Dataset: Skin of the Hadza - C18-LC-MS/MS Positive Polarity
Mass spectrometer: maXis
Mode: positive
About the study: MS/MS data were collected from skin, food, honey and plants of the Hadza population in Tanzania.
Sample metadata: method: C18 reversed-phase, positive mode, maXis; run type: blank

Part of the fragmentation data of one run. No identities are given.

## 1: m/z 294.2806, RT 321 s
# Ion m/z  abundance
145.0770  157
151.1476  166
196.2025  127
221.9692  190
237.0665  149
246.9635  179
264.1656  135
265.2537  262
284.0840  132
294.2818  999

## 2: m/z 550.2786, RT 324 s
# Ion m/z  abundance
271.0345  240
437.1953  999
437.3011  247
438.2011  288
474.0340  185
515.4750  196
519.0154  347
527.4880  192
530.5335  182
545.9622  281

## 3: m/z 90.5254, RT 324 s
# Ion m/z  abundance
79.0164  854
87.0023  999
88.0232  759

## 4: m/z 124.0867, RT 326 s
# Ion m/z  abundance
83.0296  105
108.9665  105
115.8674  102
115.8824  36
124.0856  999

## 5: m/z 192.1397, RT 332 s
# Ion m/z  abundance
91.0559  405
119.0452  500
120.0523  474
131.0869  517
137.1306  422
141.9780  370
151.9759  551
156.0458  603
168.9847  344
192.1364  999

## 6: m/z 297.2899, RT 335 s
# Ion m/z  abundance
98.1027  884
121.0982  884
126.1380  835
127.1493  852
179.9982  901
183.1379  999
198.0503  884
219.0433  770
295.1610  786
295.2635  917

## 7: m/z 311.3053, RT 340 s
# Ion m/z  abundance
119.0849  942
136.0708  714
141.1595  771
158.0215  600
183.1809  628
197.9691  628
221.1462  743
224.2020  657
253.2074  585
266.9159  999

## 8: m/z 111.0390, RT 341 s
# Ion m/z  abundance
87.0029  999
88.0218  705
91.0275  339
97.0282  839
99.0087  410
100.0130  535
101.9322  401
107.0246  473
108.0225  339
109.0291  598

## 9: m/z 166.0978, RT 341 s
# Ion m/z  abundance
84.9579  366
121.9640  293
124.0887  693
125.9885  633
143.9965  460
148.0761  293
148.0979  326
151.0962  306
162.0028  306
166.1002  999

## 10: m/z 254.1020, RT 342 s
# Ion m/z  abundance
87.0430  709
123.0202  720
136.9356  628
169.1348  767
172.0961  918
173.1088  592
212.0238  952
220.1659  604
239.1540  592
254.1015  999

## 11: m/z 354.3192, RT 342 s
# Ion m/z  abundance
78.9982  565
131.0847  584
251.1364  565
263.2712  509
282.2739  519
304.2336  547
308.3219  547
313.1865  556
331.1943  999
354.3139  867

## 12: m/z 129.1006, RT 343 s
# Ion m/z  abundance
101.1067  767
107.0307  999
